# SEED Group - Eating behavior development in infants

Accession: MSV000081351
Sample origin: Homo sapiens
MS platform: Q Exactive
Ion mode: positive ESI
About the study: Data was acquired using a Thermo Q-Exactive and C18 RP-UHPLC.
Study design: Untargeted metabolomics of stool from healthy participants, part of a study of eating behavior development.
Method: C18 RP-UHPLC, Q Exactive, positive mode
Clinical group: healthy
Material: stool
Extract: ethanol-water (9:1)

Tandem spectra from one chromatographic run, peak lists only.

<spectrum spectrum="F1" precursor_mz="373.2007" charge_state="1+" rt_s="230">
<mz>373.2042 109.1012 319.1686 309.1842 291.1740 135.0804 337.1793 245.1323 355.1912 356.1868 173.0962 171.0807 107.0855 263.1429 267.1736 89.0597 273.1635 187.0758 81.0700 249.1636 295.1687 155.0853 121.0648 95.0856 147.0805 281.1534 327.1964 137.0959 221.1328 175.0757 121.1011 355.2605 93.0699 159.0807 177.0909 133.1012</mz>
<ab>100.0 79.3 72.7 68.3 68.2 55.1 54.0 51.6 49.9 42.1 31.7 31.4 28.4 28.3 28.1 27.8 26.8 25.1 23.8 23.3 23.0 22.5 21.1 20.0 19.5 19.3 18.7 18.4 17.8 17.8 17.6 17.6 17.4 16.8 15.7 15.3</ab>
</spectrum>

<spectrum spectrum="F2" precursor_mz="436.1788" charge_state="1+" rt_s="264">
<mz>431.1742 413.1636 377.1571 432.1776 395.1521 117.0698 255.2103 414.1671 413.6644 317.1362 131.0854 133.1011 81.0700</mz>
<ab>100.0 45.6 14.2 11.0 6.4 5.4 4.9 4.2 3.9 3.7 3.4 3.3 3.2</ab>
</spectrum>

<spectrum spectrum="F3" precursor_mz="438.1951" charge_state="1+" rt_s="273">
<mz>433.1899 415.1792 434.1931 379.1727 397.1674 416.1828 319.1516</mz>
<ab>100.0 38.5 12.6 8.6 5.5 4.8 4.2</ab>
</spectrum>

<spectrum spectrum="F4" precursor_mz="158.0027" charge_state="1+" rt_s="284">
<mz>125.0024 106.9919 97.0075 78.9971</mz>
<ab>100.0 44.5 41.6 7.6</ab>
</spectrum>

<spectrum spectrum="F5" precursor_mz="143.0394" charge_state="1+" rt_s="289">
<mz>79.0180 88.0231 84.9597 120.0235 70.0128 56.9652 102.9701 97.0075</mz>
<ab>100.0 39.7 25.6 21.9 17.9 7.9 5.7 5.2</ab>
</spectrum>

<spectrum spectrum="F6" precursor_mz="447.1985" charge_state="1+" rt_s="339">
<mz>401.1670 419.1774 383.1560 392.1616 420.1808 437.1877 365.1439 402.1702 401.6685 392.6634 442.1940</mz>
<ab>100.0 99.0 16.2 10.7 9.8 9.2 9.1 8.6 4.6 4.1 3.2</ab>
</spectrum>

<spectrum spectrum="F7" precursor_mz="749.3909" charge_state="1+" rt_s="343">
<mz>419.1774 401.1668 629.3921 437.1886 611.3817 250.9897 420.1809 232.9792 89.0596 383.1560 365.1435 461.2020 402.1693</mz>
<ab>100.0 35.4 13.6 12.4 9.1 8.4 7.7 5.8 5.0 4.6 4.0 3.1 3.1</ab>
</spectrum>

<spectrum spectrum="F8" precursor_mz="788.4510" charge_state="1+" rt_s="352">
<mz>419.2170 462.2592 299.2574 401.2068 120.9661 195.0029 420.2198 89.0597 463.2625 145.9977 87.0442 133.0859 164.0082 176.9925 300.2608 71.0858</mz>
<ab>100.0 73.8 30.8 28.7 12.3 8.8 7.6 6.5 6.5 4.9 3.9 3.7 3.6 3.3 3.1 3.1</ab>
</spectrum>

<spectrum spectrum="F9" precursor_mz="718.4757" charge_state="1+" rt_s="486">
<mz>341.3203 95.0856 718.4797 81.0700 121.1011 135.1168 109.1012 133.1012 93.0699 67.0545 107.0855 147.1169 89.0597 149.1326 175.1483 401.3402 119.0855 123.1169 161.1325 105.0700 163.1482 189.1635 461.3608 91.0543 69.0702 203.1796 145.1011 79.0543 173.1324 87.0441 177.1639 131.0856 97.1013 133.0862 83.0856 187.1478</mz>
<ab>100.0 68.4 66.7 65.3 59.0 46.7 45.7 42.7 39.0 38.7 37.3 34.3 34.3 30.7 29.3 29.0 28.0 26.9 26.3 24.4 20.4 19.8 19.3 19.3 19.2 19.1 18.9 18.2 17.3 17.1 16.2 16.1 16.0 15.8 14.2 14.1</ab>
</spectrum>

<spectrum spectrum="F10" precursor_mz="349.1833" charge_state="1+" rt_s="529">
<mz>349.1836 86.0965 112.0757 69.0702 95.0857 81.0699</mz>
<ab>100.0 3.9 3.5 2.3 1.5 1.2</ab>
</spectrum>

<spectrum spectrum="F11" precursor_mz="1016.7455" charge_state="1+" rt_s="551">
<mz>227.2008 199.1693 255.2319 228.2039 59.0496 89.0597 171.1380</mz>
<ab>100.0 21.7 17.2 5.1 4.7 3.4 3.1</ab>
</spectrum>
